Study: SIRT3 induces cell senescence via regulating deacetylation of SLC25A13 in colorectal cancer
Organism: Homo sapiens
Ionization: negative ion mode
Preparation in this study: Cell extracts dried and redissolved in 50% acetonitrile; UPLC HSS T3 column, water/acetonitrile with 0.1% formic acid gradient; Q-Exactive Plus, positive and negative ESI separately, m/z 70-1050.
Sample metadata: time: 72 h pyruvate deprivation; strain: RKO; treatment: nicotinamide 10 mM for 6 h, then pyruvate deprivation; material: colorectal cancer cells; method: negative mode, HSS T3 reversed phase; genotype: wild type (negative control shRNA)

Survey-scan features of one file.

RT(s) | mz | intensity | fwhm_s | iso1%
76 | 325.0427 | 1.7e5 | 12 | -
76 | 188.9554 | 1.7e5 | 14 | -
77 | 287.0511 | 4.0e5 | 15 | -
78 | 127.0130 | 1.0e6 | 15 | -
78 | 467.7135 | 2.8e5 | 9 | -
78 | 312.9275 | 2.4e5 | 13 | -
78 | 102.9549 | 2.1e6 | 16 | -
78 | 376.0458 | 2.3e5 | 13 | -
78 | 465.7163 | 2.0e5 | 8 | -
79 | 248.9302 | 7.4e5 | 15 | -
79 | 214.9503 | 5.9e5 | 15 | -
79 | 471.7074 | 2.7e5 | 10 | -
79 | 222.9143 | 2.4e5 | 17 | -
79 | 368.9976 | 1.9e5 | 20 | -
79 | 76.0103 | 1.9e5 | 20 | -
79 | 604.0181 | 1.7e5 | 4 | -
79 | 327.0084 | 1.7e5 | 13 | -
80 | 134.0453 | 1.4e6 | 15 | -
80 | 484.0600 | 5.0e5 | 9 | -
80 | 408.9749 | 3.7e5 | 8 | -
80 | 339.9907 | 3.1e5 | 30 | -
80 | 469.7102 | 3.0e5 | 12 | -
80 | 332.9804 | 3.0e5 | 7 | -
80 | 430.9564 | 2.2e5 | 4 | -
80 | 415.0244 | 2.1e5 | 13 | -
80 | 253.9752 | 1.8e5 | 10 | -
80 | 362.9698 | 1.7e5 | 8 | -
80 | 157.0852 | 1.6e5 | 13 | -
81 | 257.8778 | 1.0e6 | 10 | -
81 | 209.8323 | 8.1e5 | 22 | -
81 | 462.0783 | 7.6e5 | 10 | -
81 | 231.0609 | 7.2e5 | 26 | -
81 | 215.8670 | 6.9e5 | 16 | -
81 | 221.9011 | 6.0e5 | 12 | -
81 | 118.9967 | 4.6e5 | 18 | -
81 | 310.9985 | 4.3e5 | 6 | -
81 | 244.9902 | 3.8e5 | 7 | -
81 | 322.9773 | 2.6e5 | 9 | -
81 | 346.9748 | 2.4e5 | 8 | -
81 | 393.0425 | 2.2e5 | 13 | -
